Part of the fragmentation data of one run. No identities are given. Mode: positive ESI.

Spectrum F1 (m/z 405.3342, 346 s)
s > 40 %:
405.334
w ≤ 10 %:
403.319,167.109,149.095,335.311,319.298,338.133,403.378,225.990,359.253

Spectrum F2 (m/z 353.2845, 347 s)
s > 40 %:
353.282
m 10–40 %:
331.302,337.247
w ≤ 10 %:
349.310,113.027,164.925,319.176,332.289,351.276,313.291

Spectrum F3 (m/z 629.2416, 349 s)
s > 40 %:
331.101,629.236
m 10–40 %:
343.102,332.111,355.066,153.164,585.532
w ≤ 10 %:
272.157,313.053,390.008

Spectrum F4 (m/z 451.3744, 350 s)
s > 40 %:
451.375
m 10–40 %:
449.363,137.058,449.246,83.088,251.127,265.143,212.092
w ≤ 10 %:
415.961,414.180

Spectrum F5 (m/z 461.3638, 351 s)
s > 40 %:
461.363
m 10–40 %:
459.383,129.853,445.398,81.074,125.135,154.999,244.088,253.177
w ≤ 10 %:
372.111

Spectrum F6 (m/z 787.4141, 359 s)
s > 40 %:
619.497,620.494,184.072
m 10–40 %:
339.251,663.463,124.087,771.427,692.401,647.556,784.579

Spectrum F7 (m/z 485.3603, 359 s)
s > 40 %:
485.361
m 10–40 %:
97.068,429.148,226.141,237.972,255.234
w ≤ 10 %:
483.328,446.419,482.477,404.397

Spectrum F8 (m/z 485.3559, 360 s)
s > 40 %:
485.361
m 10–40 %:
295.065,195.018,344.234,117.960,367.956,441.805
w ≤ 10 %:
354.341,132.984,341.853

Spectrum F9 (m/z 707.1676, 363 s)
s > 40 %:
707.168
w ≤ 10 %:
357.067,355.071,356.068,447.101,374.097,373.088,637.317,404.138,283.046

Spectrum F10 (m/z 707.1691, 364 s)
s > 40 %:
707.169
w ≤ 10 %:
447.121,373.099,431.093,371.097,223.061,641.466,225.043,355.066,286.016

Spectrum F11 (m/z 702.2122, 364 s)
s > 40 %:
355.071,223.064,371.102,429.085,372.097
m 10–40 %:
356.076,359.018,445.118,431.079,285.014

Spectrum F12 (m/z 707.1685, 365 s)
s > 40 %:
707.174
w ≤ 10 %:
355.064,140.073,445.131,373.099,149.052,641.463,447.098,297.084,175.095

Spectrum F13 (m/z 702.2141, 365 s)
s > 40 %:
371.104,341.018,355.073,533.435,445.128
m 10–40 %:
297.083,372.098,167.056,285.008,223.062

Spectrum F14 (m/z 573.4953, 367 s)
s > 40 %:
573.496
w ≤ 10 %:
492.863,204.027,161.133,531.271,491.944,177.138,279.227,214.827,163.074

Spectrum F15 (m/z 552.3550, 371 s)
s > 40 %:
550.629
w ≤ 10 %:
282.284,517.457,270.862,549.348,550.482,437.286,258.108,184.048,296.258

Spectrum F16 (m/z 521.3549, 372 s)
s > 40 %:
521.348,519.442,276.811,518.426,281.055,481.965,80.946,485.400,519.360,90.971

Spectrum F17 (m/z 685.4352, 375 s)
s > 40 %:
685.442
m 10–40 %:
219.038
w ≤ 10 %:
122.937,332.858,132.986,316.839,560.538,410.836,177.223,345.162

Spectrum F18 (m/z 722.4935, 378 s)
s > 40 %:
685.435,686.441
m 10–40 %:
607.386,663.468
w ≤ 10 %:
665.463,383.165,562.927,434.112,469.358,348.119

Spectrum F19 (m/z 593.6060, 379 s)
s > 40 %:
310.310,327.341,593.599
m 10–40 %:
311.307,555.399,279.246,328.347,591.363,181.087
w ≤ 10 %:
546.296

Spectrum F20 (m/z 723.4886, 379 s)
s > 40 %:
685.436
m 10–40 %:
686.439,663.458
w ≤ 10 %:
607.386,495.266,664.462,551.332,687.442,552.333,703.449

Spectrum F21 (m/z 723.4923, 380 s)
s > 40 %:
685.436
m 10–40 %:
686.440,663.451
w ≤ 10 %:
607.399,551.327,687.445,495.268,664.463

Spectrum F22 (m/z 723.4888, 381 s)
s > 40 %:
685.437
m 10–40 %:
686.440,663.453
w ≤ 10 %:
664.460,607.388,551.331,608.392,495.268

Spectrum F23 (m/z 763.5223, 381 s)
s > 40 %:
101.070
m 10–40 %:
593.333,535.372
w ≤ 10 %:
208.056,150.133,461.285,590.527,594.327,295.094,592.982

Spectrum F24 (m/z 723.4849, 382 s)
s > 40 %:
685.436
m 10–40 %:
686.436,607.392,663.452
w ≤ 10 %:
664.458,687.457,495.276

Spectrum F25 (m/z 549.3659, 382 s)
s > 40 %:
513.389,80.950
m 10–40 %:
298.343,547.426,514.387,413.240,546.408,267.202,446.106,531.231

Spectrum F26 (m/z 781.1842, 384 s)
s > 40 %:
781.190
m 10–40 %:
358.069,371.099,663.453,372.088
w ≤ 10 %:
363.287,447.124,356.067,504.118,641.684

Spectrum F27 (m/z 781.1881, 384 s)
s > 40 %:
781.187
w ≤ 10 %:
356.069,372.103,373.100,371.107,429.080,355.065,223.064,778.542,431.091

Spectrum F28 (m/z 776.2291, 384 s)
s > 40 %:
371.099,355.069
m 10–40 %:
372.107,281.049,359.028,299.063,446.118,429.087,373.101,503.111

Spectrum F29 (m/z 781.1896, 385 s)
s > 40 %:
781.185
m 10–40 %:
447.122,357.068
w ≤ 10 %:
371.098,356.071,355.063,267.001,301.062,281.052,429.084

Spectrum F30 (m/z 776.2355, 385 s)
s > 40 %:
371.099,355.068,223.064
m 10–40 %:
281.052,373.089,446.116,429.085,503.117,445.124,299.061

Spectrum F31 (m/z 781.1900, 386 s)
s > 40 %:
781.188
m 10–40 %:
371.103,357.066,299.064,373.093
w ≤ 10 %:
372.104,359.063,356.073,779.439,355.054

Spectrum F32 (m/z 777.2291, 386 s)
s > 40 %:
371.101,355.066
m 10–40 %:
429.088,372.105,359.026,504.112,297.074,300.062,299.062,445.121

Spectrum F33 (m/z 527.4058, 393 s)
s > 40 %:
527.411
m 10–40 %:
190.904,525.418,524.597,245.834,205.023,342.788,488.051,236.900,337.194

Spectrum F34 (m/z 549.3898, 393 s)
s > 40 %:
298.350,547.475,341.119,285.752,181.081,187.999,529.313,549.392,165.922,504.119

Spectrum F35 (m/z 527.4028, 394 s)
s > 40 %:
527.407
m 10–40 %:
525.423
w ≤ 10 %:
364.979,386.212,460.850,113.074,190.906,493.417,443.337,361.806

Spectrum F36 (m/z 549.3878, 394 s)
s > 40 %:
549.388
m 10–40 %:
298.347,82.949,325.993,80.949,250.972,361.278,161.131,174.027,508.968

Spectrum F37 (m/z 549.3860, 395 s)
s > 40 %:
549.387
m 10–40 %:
547.463,209.157,382.323,382.988,224.957,282.281,379.187
w ≤ 10 %:
294.949,376.743

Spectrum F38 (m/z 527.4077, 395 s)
s > 40 %:
527.405
m 10–40 %:
138.904
w ≤ 10 %:
376.318,301.206,525.265,190.898,342.774,184.889,302.828,460.952

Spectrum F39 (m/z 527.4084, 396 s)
s > 40 %:
527.408
m 10–40 %:
525.436,192.901
w ≤ 10 %:
276.939,292.941,524.596,190.908,277.086,401.182,313.964

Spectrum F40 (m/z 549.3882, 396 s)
s > 40 %:
549.387,208.947,294.295,547.144,496.383,487.417
m 10–40 %:
216.920,430.713,366.400,378.188

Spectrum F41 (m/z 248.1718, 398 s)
s > 40 %:
124.088
m 10–40 %:
80.947,206.142,125.085
w ≤ 10 %:
191.866,148.087,165.115

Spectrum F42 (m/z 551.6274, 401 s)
s > 40 %:
551.636
m 10–40 %:
206.895,497.395
w ≤ 10 %:
303.170,411.833,287.147,352.801,486.161,299.313,466.220

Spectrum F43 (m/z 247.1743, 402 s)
s > 40 %:
124.088
m 10–40 %:
125.090,148.085
w ≤ 10 %:
80.950,149.084,81.083,206.141,83.059,214.872

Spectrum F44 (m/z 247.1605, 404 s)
s > 40 %:
124.087
m 10–40 %:
125.091,207.974,206.146,148.084
w ≤ 10 %:
80.947,232.864,82.946,229.232,97.104

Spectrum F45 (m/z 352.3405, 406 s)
s > 40 %:
329.324,352.345
m 10–40 %:
330.328,133.100
w ≤ 10 %:
217.200,76.026,99.063,145.105,75.027,119.095

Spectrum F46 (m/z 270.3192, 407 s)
s > 40 %:
248.959,189.112,90.056,132.985,184.200,117.959

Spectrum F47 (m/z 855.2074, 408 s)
s > 40 %:
855.210
m 10–40 %:
371.104,355.074,373.101,356.074
w ≤ 10 %:
372.104,358.070,374.107,432.082,446.113

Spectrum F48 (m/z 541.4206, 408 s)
s > 40 %:
541.427
m 10–40 %:
302.803,500.989,507.844,418.795,198.858,282.273,146.932,355.199,347.167

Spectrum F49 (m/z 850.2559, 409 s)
s > 40 %:
355.071,371.101,373.105,445.114,281.050,446.119
m 10–40 %:
372.100,429.089,359.022,223.061

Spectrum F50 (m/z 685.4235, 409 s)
s > 40 %:
685.434
w ≤ 10 %:
257.076,146.083,614.346,328.085,401.000,518.897,231.063,354.995,550.985

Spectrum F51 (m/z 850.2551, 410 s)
s > 40 %:
355.074,371.105,373.102
m 10–40 %:
282.053,372.105,817.218,281.048,356.065,223.056,431.075

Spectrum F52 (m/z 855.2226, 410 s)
s > 40 %:
371.096,355.065,356.071,401.964,430.104,588.586,372.086,446.112,445.136
m 10–40 %:
299.061

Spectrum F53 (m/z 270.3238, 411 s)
s > 40 %:
255.250,185.988,80.950

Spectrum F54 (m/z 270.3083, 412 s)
s > 40 %:
254.244,118.088,120.046,186.221,132.992,80.951

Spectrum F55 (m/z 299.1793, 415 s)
s > 40 %:
299.181
w ≤ 10 %:
254.190,90.979,211.134,187.986,129.990,186.225,253.179,217.100,255.135

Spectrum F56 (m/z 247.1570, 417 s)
s > 40 %:
124.086
m 10–40 %:
125.092
w ≤ 10 %:
82.113,90.978,148.084,206.142,165.110,182.974,202.044

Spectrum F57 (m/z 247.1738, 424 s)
s > 40 %:
124.087
m 10–40 %:
125.092,165.116
w ≤ 10 %:
80.947,148.087,189.117,133.964

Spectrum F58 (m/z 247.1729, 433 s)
s > 40 %:
124.088
m 10–40 %:
125.093
w ≤ 10 %:
165.116,165.966,148.084,189.114,199.982,90.981,149.087

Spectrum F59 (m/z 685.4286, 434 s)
s > 40 %:
685.438
w ≤ 10 %:
347.292,173.082,429.071,136.048,428.946,625.616,115.966,149.042,299.039

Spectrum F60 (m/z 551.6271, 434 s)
s > 40 %:
551.630
m 10–40 %:
80.949,216.918,90.978
w ≤ 10 %:
436.978,106.966,298.344,251.960,254.821,274.815

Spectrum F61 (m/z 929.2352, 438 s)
s > 40 %:
929.224,356.066
m 10–40 %:
216.922,371.104,372.108,609.733,373.888,878.149,758.238,886.847

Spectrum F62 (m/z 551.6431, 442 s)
s > 40 %:
551.637
m 10–40 %:
298.344,521.303
w ≤ 10 %:
90.976,140.902,160.949,151.969,433.121,455.190,299.113

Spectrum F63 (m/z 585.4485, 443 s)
s > 40 %:
585.454,216.924
m 10–40 %:
300.942,400.830,80.952,420.167,471.743,285.127,160.978,90.978

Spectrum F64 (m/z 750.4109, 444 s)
s > 40 %:
709.387,711.379
m 10–40 %:
712.380,226.879,216.928,397.844,165.926,331.137
w ≤ 10 %:
427.836,693.350

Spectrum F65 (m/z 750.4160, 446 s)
s > 40 %:
711.386,709.386,710.381,712.386,693.346
m 10–40 %:
226.952,695.348,333.067,266.935,468.877

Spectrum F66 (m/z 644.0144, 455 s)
s > 40 %:
644.015
m 10–40 %:
232.932,453.812
w ≤ 10 %:
595.766,519.250,230.884,323.803,549.178,265.962,127.088

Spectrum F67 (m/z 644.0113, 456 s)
s > 40 %:
644.010
m 10–40 %:
579.727,318.813,387.245,347.814,114.919
w ≤ 10 %:
308.931,556.804,394.159,504.671

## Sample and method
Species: Homo sapiens
Mass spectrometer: maXis
Title: DrugMetabolism
Keywords: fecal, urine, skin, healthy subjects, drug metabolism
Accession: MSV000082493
